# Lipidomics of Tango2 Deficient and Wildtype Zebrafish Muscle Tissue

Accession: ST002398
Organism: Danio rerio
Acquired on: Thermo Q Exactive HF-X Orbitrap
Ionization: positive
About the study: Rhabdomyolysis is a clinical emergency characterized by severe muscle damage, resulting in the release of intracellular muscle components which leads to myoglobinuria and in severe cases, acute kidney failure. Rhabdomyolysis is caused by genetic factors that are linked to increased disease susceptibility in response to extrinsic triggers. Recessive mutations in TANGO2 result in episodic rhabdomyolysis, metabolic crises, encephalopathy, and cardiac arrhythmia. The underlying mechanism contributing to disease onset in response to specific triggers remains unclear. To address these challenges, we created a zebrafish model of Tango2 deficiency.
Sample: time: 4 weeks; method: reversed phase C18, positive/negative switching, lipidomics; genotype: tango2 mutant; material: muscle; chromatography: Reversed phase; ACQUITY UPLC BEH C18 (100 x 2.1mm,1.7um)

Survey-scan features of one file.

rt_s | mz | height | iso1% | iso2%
855 | 954.8486 | 2.6e6 | - | -
855 | 1356.3714 | 1.8e6 | - | -
856 | 780.7078 | 1.9e7 | - | -
856 | 927.9477 | 4.0e6 | - | -
856 | 697.5194 | 2.1e6 | - | -
856 | 1477.0003 | 2.1e6 | - | -
856 | 1873.5115 | 1.5e6 | - | -
858 | 754.6912 | 8.4e6 | - | -
858 | 1646.4503 | 3.5e6 | - | -
858 | 1800.4862 | 2.3e6 | - | -
859 | 879.6861 | 1.6e7 | 62 | -
859 | 914.7819 | 1.3e7 | 52 | 21
859 | 853.6703 | 1.1e7 | 61 | 26
859 | 823.7208 | 4.1e6 | 46 | -
859 | 978.7598 | 2.6e6 | - | -
859 | 673.5191 | 2.4e6 | - | -
859 | 1743.4532 | 2.2e6 | - | -
859 | 565.9117 | 1.9e6 | - | -
860 | 1022.8189 | 1.8e7 | 67 | -
860 | 781.7113 | 9.0e6 | - | -
860 | 913.7280 | 7.0e6 | 71 | -
860 | 533.4571 | 6.3e6 | 42 | -
860 | 752.7499 | 5.4e6 | - | -
860 | 507.4411 | 5.1e6 | - | -
860 | 708.7229 | 5.0e6 | - | -
860 | 645.4886 | 4.8e6 | - | -
860 | 1726.4693 | 3.9e6 | - | -
860 | 812.6837 | 3.0e6 | - | -
860 | 849.7388 | 2.4e6 | - | -
860 | 1701.4640 | 2.4e6 | - | -
860 | 1504.4085 | 1.7e6 | - | -
862 | 677.5504 | 4.4e6 | - | -
863 | 905.7007 | 1.6e7 | 70 | -
863 | 940.7967 | 9.5e6 | 69 | -
863 | 984.8015 | 8.9e6 | 62 | -
863 | 979.7692 | 7.1e6 | 42 | -
863 | 917.7570 | 6.8e6 | - | -
863 | 1001.7583 | 5.3e6 | 82 | -
863 | 881.6910 | 4.6e6 | - | -
863 | 609.4885 | 3.7e6 | - | -
